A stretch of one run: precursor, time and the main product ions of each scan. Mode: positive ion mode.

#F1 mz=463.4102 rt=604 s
ion 158.9780: 60, ion 203.0724: 76, ion 242.2860: 70, ion 254.1470: 97, ion 269.7476: 90, ion 270.3197: 67, ion 299.2059: 65, ion 329.1862: 84,
ion 331.3232: 75, ion 377.1897: 70, ion 389.2169: 100, ion 393.2057: 73, ion 397.2500: 76, ion 398.8975: 65, ion 455.3292: 70, ion 460.7970: 81,
ion 461.1729: 73, ion 461.3481: 68

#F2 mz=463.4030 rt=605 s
ion 95.0845: 87, ion 158.9701: 77, ion 226.9482: 75, ion 235.1291: 78, ion 270.1327: 73, ion 277.2028: 78, ion 284.7468: 77, ion 393.2122: 100,
ion 399.1748: 72, ion 407.1931: 83, ion 426.9973: 88, ion 427.7706: 92, ion 427.9147: 72, ion 433.7626: 82, ion 460.3092: 80, ion 460.7917: 75,
ion 461.0822: 80, ion 461.2744: 95

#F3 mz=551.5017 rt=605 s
ion 134.9956: 62, ion 199.0939: 78, ion 210.1011: 83, ion 238.2146: 93, ion 255.2833: 70, ion 267.2756: 100, ion 294.9357: 65, ion 297.0752: 77,
ion 298.3489: 78, ion 340.3623: 65, ion 430.2475: 62, ion 481.2594: 87, ion 484.5339: 67, ion 505.2389: 92, ion 548.3771: 67, ion 548.8524: 65,
ion 549.2975: 95, ion 549.5845: 85

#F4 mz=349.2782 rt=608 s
ion 146.9803: 65, ion 151.0999: 86, ion 160.1337: 61, ion 218.1717: 58, ion 281.0087: 68, ion 281.8966: 100, ion 289.1485: 65, ion 347.1300: 61,
ion 347.1833: 52

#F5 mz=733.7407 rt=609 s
ion 133.0859: 77, ion 158.9599: 70, ion 226.9511: 92, ion 311.1617: 74, ion 314.2545: 70, ion 339.2024: 87, ion 362.9265: 75, ion 410.8428: 81,
ion 444.8429: 74, ion 498.9481: 100, ion 528.7398: 100, ion 566.8791: 74, ion 570.4804: 92, ion 648.3470: 77, ion 662.7997: 87, ion 698.5107: 74,
ion 731.4018: 98, ion 731.5934: 98

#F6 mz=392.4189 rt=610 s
ion 129.9861: 75, ion 149.0260: 60, ion 158.9626: 100, ion 226.9501: 79, ion 236.2379: 66, ion 279.1673: 68, ion 295.9959: 74, ion 313.1690: 90,
ion 390.2497: 43

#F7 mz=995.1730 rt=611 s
ion 362.9240: 4, ion 522.5947: 100, ion 523.5995: 47, ion 524.6014: 11

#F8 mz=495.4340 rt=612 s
ion 105.9155: 9, ion 158.9638: 17, ion 226.9528: 100, ion 227.9508: 10, ion 232.1304: 9, ion 240.2641: 9, ion 264.8123: 13, ion 269.9593: 11,
ion 270.3190: 9, ion 287.3581: 12, ion 301.1425: 9, ion 349.1612: 10, ion 357.3396: 10, ion 357.8965: 11, ion 362.9265: 17, ion 413.2673: 12,
ion 471.7848: 11, ion 492.5455: 15

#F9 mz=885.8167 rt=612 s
ion 301.1433: 4, ion 413.2665: 30, ion 414.2683: 9, ion 494.5656: 21, ion 495.2999: 100, ion 495.5676: 8, ion 496.3041: 39, ion 497.3064: 5

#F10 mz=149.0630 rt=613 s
ion 98.9648: 15, ion 105.9533: 48, ion 107.0720: 11, ion 108.0786: 12, ion 120.0803: 41, ion 121.0342: 11, ion 121.0976: 15, ion 122.0933: 10,
ion 123.9638: 30, ion 124.9710: 15, ion 133.9608: 31, ion 134.0946: 42, ion 135.1047: 100, ion 136.1080: 10, ion 146.9875: 13

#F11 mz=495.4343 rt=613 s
ion 123.1160: 39, ion 139.0081: 42, ion 158.9676: 33, ion 215.7889: 35, ion 226.9512: 100, ion 240.2672: 34, ion 270.3140: 42, ion 301.1460: 32,
ion 320.8742: 44, ion 321.6980: 43, ion 362.9227: 48, ion 377.7918: 39, ion 413.2669: 70, ion 453.7905: 40, ion 461.7745: 40, ion 463.2850: 33,
ion 492.5448: 42, ion 493.3049: 40

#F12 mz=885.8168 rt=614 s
ion 226.9510: 4, ion 413.2650: 43, ion 414.2699: 11, ion 494.5659: 34, ion 495.3000: 100, ion 495.5698: 15, ion 496.3016: 33, ion 497.3020: 5

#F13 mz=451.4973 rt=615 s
ion 127.0433: 3, ion 183.1781: 4, ion 238.0607: 4, ion 251.1196: 4, ion 301.1533: 5, ion 322.0475: 4, ion 393.2258: 3, ion 413.1605: 3,
ion 413.2642: 100, ion 414.2696: 14, ion 414.3178: 4, ion 444.9809: 5, ion 449.2944: 3

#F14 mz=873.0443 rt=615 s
ion 171.0027: 4, ion 226.9496: 13, ion 241.2827: 4, ion 253.0530: 4, ion 362.9221: 5, ion 367.9025: 4, ion 413.2649: 12, ion 414.2685: 4,
ion 480.5494: 18, ion 481.5592: 15, ion 482.5280: 100, ion 483.5320: 44, ion 484.5315: 7, ion 485.3307: 4, ion 498.9020: 6, ion 530.8321: 4,
ion 790.5152: 4, ion 870.5690: 4

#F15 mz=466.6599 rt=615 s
ion 137.0584: 42, ion 176.1140: 61, ion 199.2142: 45, ion 226.9633: 64, ion 240.2634: 56, ion 242.2805: 100, ion 243.9418: 41, ion 254.2812: 56,
ion 265.9571: 86, ion 278.9543: 45, ion 379.1578: 60, ion 423.2513: 53, ion 427.2723: 45, ion 437.4955: 56, ion 463.7806: 53, ion 464.2272: 46,
ion 464.2868: 69, ion 464.5152: 46

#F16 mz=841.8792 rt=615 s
ion 158.9655: 10, ion 226.9508: 39, ion 228.9596: 8, ion 301.1416: 16, ion 362.9250: 10, ion 401.9419: 9, ion 413.2663: 100, ion 414.2705: 31,
ion 414.3463: 8, ion 415.2712: 17, ion 430.9145: 16, ion 451.3768: 85, ion 452.3785: 37, ion 453.3811: 21, ion 454.3898: 8, ion 455.2834: 11,
ion 455.3129: 10, ion 702.8664: 8

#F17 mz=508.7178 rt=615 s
ion 122.0936: 52, ion 158.9652: 100, ion 188.1011: 61, ion 218.0716: 49, ion 226.9453: 49, ion 255.2893: 56, ion 270.1552: 61, ion 270.3174: 56,
ion 272.8041: 56, ion 308.8947: 52, ion 315.2849: 52, ion 441.2616: 57, ion 446.8001: 56, ion 481.4068: 55, ion 492.5858: 51, ion 495.5799: 70,
ion 504.6124: 52, ion 506.2898: 59

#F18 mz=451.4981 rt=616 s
ion 181.0219: 8, ion 189.0147: 8, ion 235.2444: 9, ion 270.3184: 9, ion 315.2208: 8, ion 320.8805: 9, ion 327.2381: 10, ion 329.0691: 8,
ion 354.3437: 9, ion 367.9973: 8, ion 383.3141: 9, ion 390.1065: 9, ion 413.2648: 100, ion 414.2628: 35, ion 414.8683: 9, ion 419.2452: 8,
ion 449.1981: 8, ion 449.2883: 8

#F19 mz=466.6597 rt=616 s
ion 129.9867: 44, ion 158.9731: 43, ion 210.2217: 35, ion 226.9450: 34, ion 229.8045: 31, ion 240.2635: 30, ion 242.2817: 29, ion 265.9626: 100,
ion 266.9692: 33, ion 332.8408: 42, ion 360.2181: 32, ion 400.9646: 37, ion 423.8035: 35, ion 425.0209: 33, ion 463.7835: 65, ion 464.1965: 33,
ion 464.2959: 60, ion 464.5184: 42

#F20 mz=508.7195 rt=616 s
ion 90.9756: 51, ion 142.0599: 67, ion 145.0733: 56, ion 172.1127: 62, ion 184.8892: 59, ion 243.1155: 100, ion 254.2816: 96, ion 259.2783: 57,
ion 270.3217: 56, ion 271.3171: 57, ion 283.3090: 51, ion 306.8918: 54, ion 435.2338: 56, ion 437.2390: 61, ion 460.3037: 52, ion 467.2710: 51,
ion 476.3293: 67, ion 500.3567: 53

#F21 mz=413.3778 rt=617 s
ion 86.9577: 66, ion 109.0982: 65, ion 127.1137: 74, ion 172.1204: 53, ion 182.8628: 53, ion 209.1843: 54, ion 277.9111: 53, ion 301.1526: 65,
ion 337.1084: 71, ion 352.8318: 59, ion 369.1583: 60, ion 372.9603: 72, ion 373.1602: 100, ion 395.3599: 66, ion 410.4661: 87, ion 411.2407: 59,
ion 411.3048: 51, ion 411.3575: 68

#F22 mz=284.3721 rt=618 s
ion 128.1083: 100, ion 166.9881: 86, ion 216.2063: 82, ion 217.0732: 74, ion 217.0966: 84, ion 239.1513: 88, ion 261.0881: 88, ion 261.8861: 88,
ion 267.2811: 70, ion 282.2798: 70

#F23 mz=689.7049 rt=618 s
ion 164.9247: 69, ion 176.9781: 75, ion 198.8938: 70, ion 204.0876: 84, ion 215.1456: 75, ion 270.9797: 70, ion 271.0711: 81, ion 279.0400: 81,
ion 303.9135: 75, ion 344.1700: 80, ion 362.9176: 75, ion 401.3030: 72, ion 420.8101: 70, ion 422.8860: 73, ion 556.1509: 77, ion 556.8409: 73,
ion 678.1501: 100, ion 687.4603: 73

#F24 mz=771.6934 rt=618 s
ion 153.0894: 24, ion 158.9634: 53, ion 165.0148: 21, ion 207.1003: 22, ion 226.9515: 100, ion 253.2645: 20, ion 294.9467: 21, ion 339.2415: 20,
ion 378.8974: 20, ion 403.2025: 20, ion 430.9151: 49, ion 498.8943: 100, ion 566.8896: 65, ion 634.8763: 34, ion 635.0237: 23, ion 638.3976: 20,
ion 704.7853: 20, ion 769.5441: 26

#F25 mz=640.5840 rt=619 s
ion 158.9609: 72, ion 159.9646: 74, ion 213.1134: 66, ion 256.9669: 93, ion 268.1374: 75, ion 277.1720: 72, ion 289.9229: 67, ion 336.9210: 84,
ion 362.9136: 66, ion 495.4460: 69, ion 543.3635: 87, ion 554.3179: 66, ion 557.0664: 72, ion 569.3134: 100, ion 575.3890: 69, ion 607.8690: 69,
ion 637.8196: 67, ion 638.3901: 79

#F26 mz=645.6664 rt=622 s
ion 98.0678: 59, ion 156.0752: 70, ion 226.9502: 100, ion 232.9093: 51, ion 257.1029: 52, ion 264.8987: 46, ion 299.2935: 71, ion 362.9251: 54,
ion 365.1245: 54, ion 515.8376: 49, ion 562.5693: 51, ion 581.2449: 64, ion 614.3761: 49, ion 642.4103: 57, ion 642.6069: 56, ion 643.3527: 49,
ion 643.4582: 54, ion 643.9089: 55

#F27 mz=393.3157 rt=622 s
ion 108.0824: 67, ion 149.0217: 96, ion 158.9619: 53, ion 226.9540: 100, ion 267.8766: 54, ion 281.1511: 84, ion 333.1961: 47, ion 346.7734: 47,
ion 390.1846: 55, ion 391.1931: 36, ion 391.2622: 49

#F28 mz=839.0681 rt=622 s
ion 158.9631: 27, ion 203.0003: 11, ion 226.9518: 100, ion 234.1955: 12, ion 294.9384: 17, ion 362.9240: 20, ion 422.8817: 11, ion 427.2834: 11,
ion 430.9092: 20, ion 469.9321: 11, ion 522.5918: 16, ion 564.9267: 12, ion 566.8889: 20, ion 567.8956: 15, ion 634.8694: 17, ion 702.8588: 28,
ion 704.8589: 11, ion 770.8459: 11

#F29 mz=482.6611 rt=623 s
ion 201.1082: 6, ion 210.1176: 6, ion 216.0512: 6, ion 228.2685: 6, ion 240.2699: 7, ion 254.2838: 13, ion 268.3034: 6, ion 281.9156: 5,
ion 286.3134: 5, ion 432.0800: 5, ion 441.2895: 8, ion 441.3001: 8, ion 444.4341: 5, ion 450.2415: 6, ion 464.5188: 11, ion 465.5191: 7,
ion 474.7926: 6, ion 480.5484: 100

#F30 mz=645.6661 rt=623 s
ion 158.1502: 45, ion 158.9656: 49, ion 226.9497: 100, ion 249.1019: 44, ion 252.8719: 48, ion 276.1062: 44, ion 316.1501: 43, ion 442.8762: 45,
ion 443.8848: 45, ion 448.2130: 44, ion 500.3604: 46, ion 560.6313: 54, ion 586.3937: 43, ion 602.4503: 47, ion 624.5178: 44, ion 642.4102: 45,
ion 642.9953: 47, ion 643.4315: 82

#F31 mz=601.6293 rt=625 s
ion 188.9860: 47, ion 226.9471: 83, ion 265.9638: 48, ion 294.9370: 50, ion 322.1970: 53, ion 348.2204: 58, ion 362.9291: 45, ion 375.3314: 48,
ion 398.9035: 47, ion 403.2068: 45, ion 465.2474: 53, ion 489.9567: 71, ion 501.9201: 52, ion 505.3047: 46, ion 520.3082: 44, ion 598.3899: 46,
ion 599.3314: 59, ion 599.4053: 100

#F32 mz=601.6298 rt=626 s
ion 128.9520: 43, ion 171.0571: 52, ion 189.0817: 46, ion 201.0717: 49, ion 218.9182: 54, ion 226.9528: 87, ion 293.3003: 49, ion 311.2942: 58,
ion 327.9330: 64, ion 333.9305: 45, ion 387.1606: 51, ion 430.9149: 100, ion 500.9218: 50, ion 561.5745: 48, ion 581.5224: 54, ion 598.3873: 54,
ion 598.4675: 44, ion 599.3334: 83

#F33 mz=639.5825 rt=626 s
ion 184.8891: 50, ion 226.9531: 85, ion 227.9501: 45, ion 233.0765: 61, ion 265.9752: 47, ion 279.8750: 46, ion 283.2571: 42, ion 311.2952: 50,
ion 333.9559: 49, ion 362.9220: 52, ion 363.9298: 50, ion 398.8755: 50, ion 430.9275: 50, ion 498.9021: 43, ion 507.0906: 45, ion 569.3185: 100,
ion 571.3154: 43, ion 636.4337: 46

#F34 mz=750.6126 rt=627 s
ion 158.9649: 9, ion 226.9502: 5, ion 482.5272: 4, ion 683.4330: 3, ion 693.3483: 6, ion 695.3362: 3, ion 709.1913: 4, ion 709.3813: 100,
ion 709.5410: 3, ion 710.3818: 46, ion 710.5124: 3, ion 711.3821: 55, ion 712.3787: 26, ion 746.8489: 3

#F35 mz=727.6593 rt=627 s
ion 158.9819: 29, ion 184.8833: 36, ion 226.9526: 100, ion 264.1251: 29, ion 320.8637: 44, ion 391.8091: 30, ion 452.9472: 34, ion 456.8557: 31,
ion 457.3151: 32, ion 463.2743: 38, ion 522.6097: 32, ion 526.8448: 29, ion 657.3825: 31, ion 685.4432: 48, ion 685.5477: 29, ion 686.4451: 35,
ion 724.4606: 29, ion 725.5179: 77

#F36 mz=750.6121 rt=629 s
ion 522.5981: 4, ion 693.3553: 8, ion 694.3443: 4, ion 709.3788: 100, ion 710.3809: 43, ion 711.3760: 48, ion 712.3822: 20, ion 713.3805: 5

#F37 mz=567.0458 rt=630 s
ion 142.9399: 13, ion 158.9628: 63, ion 226.9506: 81, ion 227.9548: 14, ion 253.1808: 13, ion 294.9380: 28, ion 336.9312: 13, ion 345.9052: 14,
ion 362.9251: 100, ion 363.9300: 23, ion 430.9146: 30, ion 431.9295: 14, ion 431.9786: 12, ion 466.7520: 16, ion 500.9500: 13, ion 523.4412: 13,
ion 565.3636: 23, ion 565.4413: 44

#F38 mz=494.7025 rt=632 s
ion 140.9631: 36, ion 158.9648: 56, ion 171.1367: 24, ion 226.9515: 100, ion 245.7893: 26, ion 268.3249: 25, ion 271.3121: 24, ion 294.9332: 35,
ion 362.9263: 37, ion 370.2466: 23, ion 380.8265: 29, ion 427.2772: 57, ion 430.5160: 25, ion 438.2873: 27, ion 465.7724: 40, ion 471.7892: 26,
ion 492.2952: 35, ion 492.5518: 40

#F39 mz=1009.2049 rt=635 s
ion 226.9520: 9, ion 265.9622: 11, ion 362.9332: 11, ion 369.0229: 8, ion 400.9147: 8, ion 401.9323: 14, ion 430.9148: 14, ion 522.5933: 100,
ion 523.6014: 57, ion 524.6035: 17, ion 605.8959: 9, ion 634.8762: 13, ion 741.8738: 8, ion 767.3486: 9, ion 770.7310: 9, ion 872.7912: 8,
ion 922.5621: 8, ion 936.8371: 8

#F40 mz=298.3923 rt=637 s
ion 133.0873: 58, ion 162.9092: 42, ion 182.8919: 54, ion 240.2441: 70, ion 252.8713: 100

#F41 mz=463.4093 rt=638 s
ion 149.0280: 10, ion 158.9639: 50, ion 226.9517: 100, ion 256.9639: 12, ion 275.1645: 19, ion 293.1745: 13, ion 294.9365: 17, ion 326.9453: 9,
ion 362.9181: 12, ion 389.2099: 14, ion 393.2069: 32, ion 394.2121: 13, ion 419.3160: 16, ion 419.7646: 11, ion 460.3032: 13, ion 460.7980: 21,
ion 461.2873: 17, ion 461.3625: 9

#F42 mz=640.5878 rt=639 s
ion 151.0721: 55, ion 158.9614: 100, ion 173.1316: 56, ion 187.0537: 55, ion 226.9482: 76, ion 257.9782: 67, ion 261.1228: 64, ion 325.7053: 69,
ion 348.8617: 60, ion 371.1682: 55, ion 391.8243: 57, ion 440.9543: 71, ion 457.6846: 65, ion 598.0665: 57, ion 636.9136: 56, ion 638.3820: 72,
ion 638.4433: 55, ion 640.5901: 60

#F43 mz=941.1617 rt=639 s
ion 158.9701: 7, ion 226.9486: 21, ion 228.9526: 6, ion 245.1322: 5, ion 265.9581: 11, ion 299.0863: 5, ion 401.9358: 5, ion 430.9071: 8,
ion 480.5077: 6, ion 508.6045: 6, ion 520.3290: 5, ion 522.5976: 100, ion 523.6011: 40, ion 524.6026: 21, ion 599.4562: 5, ion 760.8104: 5,
ion 770.8315: 6, ion 877.9124: 5

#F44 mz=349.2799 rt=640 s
ion 142.9408: 79, ion 160.1279: 70, ion 200.1582: 73, ion 218.1677: 56, ion 223.1240: 55, ion 318.6702: 62, ion 347.0769: 56, ion 347.1361: 100

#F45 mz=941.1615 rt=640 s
ion 158.9616: 6, ion 226.9518: 10, ion 232.9637: 4, ion 362.9310: 9, ion 432.8534: 4, ion 438.9766: 4, ion 460.0678: 4, ion 466.5217: 4,
ion 470.9587: 4, ion 478.6542: 4, ion 480.5609: 4, ion 498.8969: 4, ion 521.5876: 4, ion 522.5951: 100, ion 523.5997: 47, ion 524.6011: 12,
ion 634.8768: 5, ion 770.8436: 5

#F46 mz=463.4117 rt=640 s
ion 122.0950: 86, ion 186.0865: 87, ion 226.9511: 100, ion 227.9617: 80, ion 242.2501: 91, ion 242.2798: 84, ion 271.0739: 70, ion 308.2923: 70,
ion 315.1706: 84, ion 324.9234: 79, ion 373.2018: 77, ion 393.2119: 95, ion 394.0651: 75, ion 419.3152: 89, ion 436.5080: 71, ion 460.4932: 75,
ion 461.3319: 70, ion 461.3661: 70

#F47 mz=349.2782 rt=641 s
ion 100.0920: 49, ion 149.0204: 45, ion 221.1938: 50, ion 271.0581: 39, ion 318.1631: 50, ion 347.1333: 38, ion 347.1651: 100, ion 349.2829: 44

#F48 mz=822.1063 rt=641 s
ion 130.0365: 5, ion 158.0353: 6, ion 158.9652: 5, ion 226.9522: 13, ion 291.9015: 4, ion 375.2041: 4, ion 406.2488: 4, ion 425.7512: 4,
ion 427.3044: 4, ion 441.3038: 9, ion 465.5305: 4, ion 480.5192: 6, ion 480.5490: 7, ion 481.5448: 5, ion 482.5294: 100, ion 483.5356: 22,
ion 484.5343: 4, ion 751.5314: 5

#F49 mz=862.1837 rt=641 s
ion 158.9632: 6, ion 226.9546: 9, ion 252.8777: 5, ion 294.9348: 6, ion 299.9206: 4, ion 320.8639: 5, ion 385.8971: 5, ion 430.9150: 5,
ion 441.2968: 40, ion 442.3018: 25, ion 443.3029: 5, ion 509.6073: 4, ion 522.5958: 100, ion 523.6033: 35, ion 524.6065: 6, ion 727.4621: 4,
ion 859.5389: 22, ion 860.5375: 15

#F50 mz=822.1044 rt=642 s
ion 196.1198: 9, ion 226.9505: 43, ion 227.9532: 12, ion 254.2977: 17, ion 265.9620: 13, ion 352.9027: 10, ion 362.9312: 11, ion 409.2135: 9,
ion 430.9188: 21, ion 464.5271: 12, ion 477.9673: 10, ion 480.5187: 9, ion 480.5550: 15, ion 482.5280: 100, ion 483.5305: 40, ion 484.5352: 17,
ion 498.8973: 12, ion 761.7292: 12

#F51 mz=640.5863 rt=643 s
ion 186.0813: 63, ion 199.0509: 68, ion 226.9502: 77, ion 247.2495: 65, ion 249.1491: 61, ion 283.2688: 59, ion 298.1484: 56, ion 369.3226: 77,
ion 430.9105: 57, ion 441.2939: 63, ion 507.1664: 64, ion 569.3226: 100, ion 570.3481: 57, ion 597.8880: 64, ion 599.8405: 56, ion 609.8621: 72,
ion 613.2474: 67, ion 638.3943: 71

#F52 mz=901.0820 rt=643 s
ion 226.9503: 45, ion 227.9710: 10, ion 291.2387: 10, ion 362.9290: 14, ion 447.8931: 9, ion 466.5309: 9, ion 480.5521: 36, ion 481.5468: 30,
ion 482.4320: 11, ion 482.5296: 100, ion 483.3459: 10, ion 483.5317: 48, ion 498.9062: 11, ion 507.1530: 9, ion 522.5954: 12, ion 566.9006: 9,
ion 768.5427: 9, ion 838.8483: 16

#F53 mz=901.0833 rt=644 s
ion 226.9507: 36, ion 242.9168: 8, ion 294.9377: 11, ion 353.0487: 10, ion 362.9237: 14, ion 430.9162: 8, ion 480.5480: 70, ion 481.5482: 12,
ion 482.5277: 100, ion 483.5303: 42, ion 484.5311: 15, ion 485.5418: 11, ion 498.9998: 9, ion 506.4007: 8, ion 522.6036: 16, ion 566.8885: 9,
ion 594.9630: 10, ion 628.9764: 9

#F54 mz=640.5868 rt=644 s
ion 49.0382: 36, ion 140.9592: 39, ion 151.1484: 44, ion 164.9222: 37, ion 226.9502: 100, ion 255.2347: 40, ion 262.8981: 37, ion 283.2632: 36,
ion 294.9381: 35, ion 297.1085: 41, ion 336.9294: 43, ion 340.3603: 34, ion 371.1527: 34, ion 430.9148: 34, ion 505.2282: 35, ion 547.2668: 42,
ion 569.3086: 47, ion 640.5920: 56

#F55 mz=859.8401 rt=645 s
ion 226.9495: 4, ion 315.1580: 4, ion 320.8572: 3, ion 441.2966: 100, ion 442.3002: 32, ion 443.3040: 7, ion 459.3041: 3

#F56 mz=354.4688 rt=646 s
ion 97.1029: 32, ion 152.1482: 27, ion 205.0696: 26, ion 207.0775: 20, ion 216.9210: 31, ion 217.0744: 20, ion 218.8888: 20, ion 218.9153: 23,
ion 266.2845: 19, ion 269.3085: 19, ion 284.2919: 100, ion 285.2989: 19, ion 287.1213: 17, ion 318.6532: 17, ion 352.2419: 21

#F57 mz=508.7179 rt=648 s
ion 132.9829: 10, ion 171.0602: 10, ion 226.9478: 13, ion 238.9070: 10, ion 255.2901: 10, ion 256.3021: 14, ion 266.2895: 10, ion 270.3210: 10,
ion 282.3167: 13, ion 306.8943: 15, ion 439.1589: 10, ion 441.2976: 100, ion 442.3006: 23, ion 450.5011: 14, ion 489.8047: 13, ion 492.5480: 19,
ion 506.4615: 13, ion 506.5191: 11

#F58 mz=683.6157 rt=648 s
ion 90.9761: 45, ion 158.9620: 78, ion 184.1062: 44, ion 226.9534: 100, ion 243.9363: 49, ion 266.0901: 53, ion 360.8620: 50, ion 388.8500: 45,
ion 421.9069: 47, ion 476.9657: 59, ion 484.8546: 48, ion 572.3554: 45, ion 584.5004: 47, ion 614.3156: 63, ion 620.8573: 48, ion 667.4655: 46,
ion 673.8807: 59, ion 681.3965: 74

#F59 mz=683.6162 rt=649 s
ion 120.9823: 46, ion 184.0637: 43, ion 226.9481: 100, ion 252.8742: 42, ion 275.1178: 46, ion 281.1604: 44, ion 282.9548: 44, ion 290.2100: 44,
ion 320.8616: 56, ion 431.9269: 47, ion 493.2825: 52, ion 522.5899: 48, ion 613.3450: 80, ion 618.7789: 44, ion 641.5693: 44, ion 664.4640: 50,
ion 681.4245: 57, ion 681.4744: 65

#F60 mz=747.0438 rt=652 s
ion 200.9521: 15, ion 226.9522: 23, ion 304.9716: 14, ion 336.9397: 10, ion 362.9209: 17, ion 404.9259: 12, ion 406.9303: 11, ion 466.5094: 11,
ion 485.5531: 10, ion 504.2403: 11, ion 709.3801: 100, ion 710.3846: 34, ion 710.4465: 10, ion 711.3795: 18, ion 743.6352: 14, ion 744.4307: 16,
ion 744.5697: 18, ion 744.8264: 11

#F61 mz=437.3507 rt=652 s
ion 149.0216: 65, ion 184.8364: 82, ion 184.8879: 54, ion 204.1803: 47, ion 252.8725: 42, ion 253.1368: 50, ion 293.0921: 59, ion 301.9836: 51,
ion 320.8613: 100, ion 321.8618: 50, ion 397.2510: 47, ion 405.2420: 63, ion 411.3289: 47, ion 434.2863: 64, ion 435.1333: 45, ion 435.1740: 50,
ion 435.2032: 77, ion 435.2509: 55

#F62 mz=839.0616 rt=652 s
ion 158.9620: 14, ion 226.9501: 100, ion 226.9783: 14, ion 251.1968: 7, ion 320.8722: 13, ion 362.9237: 13, ion 430.9079: 10, ion 522.5900: 10,
ion 566.8857: 19, ion 567.9116: 12, ion 592.8295: 9, ion 634.8845: 12, ion 634.9256: 7, ion 681.4449: 7, ion 702.8584: 16, ion 769.6916: 7,
ion 770.8418: 14, ion 771.4733: 11

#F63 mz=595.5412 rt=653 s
ion 142.0586: 55, ion 158.9625: 58, ion 186.0883: 63, ion 226.9532: 92, ion 252.8785: 60, ion 283.3196: 59, ion 284.3219: 66, ion 294.9405: 55,
ion 315.2726: 59, ion 325.0271: 67, ion 336.2496: 61, ion 338.1934: 59, ion 397.1400: 62, ion 419.1458: 71, ion 509.2610: 63, ion 525.2972: 100,
ion 526.2919: 76, ion 593.6679: 72

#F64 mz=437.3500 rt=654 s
ion 149.0215: 68, ion 179.1088: 59, ion 188.9901: 63, ion 199.0862: 57, ion 216.9167: 62, ion 231.0959: 62, ion 252.8838: 74, ion 300.9678: 59,
ion 303.9021: 62, ion 305.1555: 77, ion 320.8679: 100, ion 367.9084: 59, ion 371.1633: 77, ion 380.9598: 68, ion 406.2158: 79, ion 414.1948: 62,
ion 434.2867: 97, ion 435.1936: 68

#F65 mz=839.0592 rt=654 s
ion 158.9643: 15, ion 171.0557: 11, ion 184.8932: 12, ion 226.9491: 100, ion 227.0023: 10, ion 243.9401: 10, ion 325.0700: 12, ion 362.9257: 28,
ion 430.9148: 29, ion 441.3055: 19, ion 464.2255: 11, ion 562.4608: 11, ion 566.8885: 31, ion 632.3964: 12, ion 702.8562: 19, ion 703.8716: 14,
ion 770.8574: 12, ion 771.4915: 22

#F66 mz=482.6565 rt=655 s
ion 226.9482: 6, ion 228.2323: 5, ion 240.2724: 6, ion 254.2869: 18, ion 255.2863: 4, ion 256.2625: 9, ion 266.2857: 5, ion 282.3192: 9,
ion 283.3150: 4, ion 311.3458: 5, ion 325.3751: 4, ion 441.2955: 74, ion 442.2979: 28, ion 443.3084: 5, ion 464.5184: 5, ion 480.5138: 75,
ion 480.5480: 100, ion 480.8877: 5

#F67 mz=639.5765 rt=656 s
ion 174.9372: 33, ion 200.0987: 35, ion 214.1218: 70, ion 214.1510: 35, ion 219.0823: 33, ion 226.9492: 100, ion 267.0921: 34, ion 414.9534: 33,
ion 423.9100: 33, ion 431.9319: 74, ion 459.9454: 33, ion 497.2331: 32, ion 569.3145: 83, ion 575.4280: 35, ion 622.4679: 34, ion 629.9514: 35,
ion 636.4011: 42, ion 637.5275: 44

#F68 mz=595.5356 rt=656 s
ion 154.8068: 26, ion 158.9628: 51, ion 169.1566: 30, ion 185.1183: 32, ion 226.9483: 100, ion 252.8713: 32, ion 260.1305: 29, ion 350.1795: 26,
ion 430.9111: 50, ion 441.2945: 29, ion 457.3546: 28, ion 494.1057: 28, ion 525.2830: 86, ion 526.2930: 43, ion 529.3110: 36, ion 592.3998: 30,
ion 593.3607: 29, ion 593.4996: 27

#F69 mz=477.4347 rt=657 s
ion 175.9545: 51, ion 228.2349: 54, ion 254.2878: 81, ion 255.2819: 68, ion 256.2594: 100, ion 257.2710: 68, ion 270.3014: 57, ion 271.3197: 61,
ion 326.3456: 74, ion 337.1667: 61, ion 391.6957: 54, ion 396.4116: 56, ion 440.2961: 54, ion 459.2739: 87, ion 460.2697: 54, ion 474.3515: 53,
ion 474.7996: 90, ion 475.2979: 54

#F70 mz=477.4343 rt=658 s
ion 116.0549: 48, ion 127.1476: 37, ion 184.8865: 35, ion 202.9941: 41, ion 221.1399: 55, ion 226.2165: 36, ion 228.2681: 75, ion 229.2341: 36,
ion 254.1483: 35, ion 254.2911: 40, ion 256.2604: 100, ion 257.2632: 64, ion 258.2790: 39, ion 270.9758: 59, ion 410.1807: 40, ion 441.2961: 64,
ion 474.1177: 38, ion 475.2860: 40

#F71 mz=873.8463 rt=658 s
ion 158.9634: 22, ion 180.8898: 12, ion 182.8944: 12, ion 226.9484: 100, ion 265.9621: 17, ion 311.2834: 12, ion 362.9216: 18, ion 430.9106: 40,
ion 441.2968: 44, ion 442.2937: 19, ion 455.3109: 84, ion 456.3468: 11, ion 471.2453: 12, ion 498.8985: 17, ion 537.9199: 11, ion 566.8962: 13,
ion 641.0919: 11, ion 870.5896: 11

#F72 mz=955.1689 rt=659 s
ion 158.9669: 11, ion 203.0309: 13, ion 226.9490: 52, ion 362.9243: 23, ion 389.8590: 12, ion 417.2792: 11, ion 439.1739: 12, ion 442.2942: 12,
ion 482.5144: 11, ion 504.8447: 10, ion 522.5932: 100, ion 523.6011: 41, ion 524.6027: 23, ion 535.5828: 10, ion 566.9211: 12, ion 622.8455: 10,
ion 953.5143: 12, ion 953.5573: 12

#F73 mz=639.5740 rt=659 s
ion 145.9606: 43, ion 158.9640: 42, ion 197.9377: 55, ion 283.1734: 43, ion 283.2621: 71, ion 295.9417: 39, ion 306.8972: 63, ion 401.9259: 40,
ion 460.9323: 50, ion 476.3434: 44, ion 502.9337: 52, ion 554.3058: 52, ion 569.3078: 100, ion 571.3316: 42, ion 602.7462: 47, ion 606.8809: 45,
ion 636.5495: 42, ion 637.5037: 57

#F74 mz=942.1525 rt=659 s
ion 185.1159: 6, ion 226.9521: 19, ion 228.9693: 6, ion 285.9290: 5, ion 363.9401: 6, ion 418.7198: 7, ion 430.9147: 8, ion 455.3149: 6,
ion 509.5835: 7, ion 510.5578: 12, ion 522.5964: 100, ion 523.5992: 51, ion 524.5974: 19, ion 525.6110: 7, ion 634.8809: 6, ion 702.8640: 6,
ion 770.8516: 10, ion 939.3391: 8

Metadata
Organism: Cyanobacteria
MS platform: maXis
Preparation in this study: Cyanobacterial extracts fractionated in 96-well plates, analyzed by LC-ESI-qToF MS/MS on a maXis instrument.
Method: LC-ESI-qToF MS/MS, maXis
Title: Cyanobacteria
Accession: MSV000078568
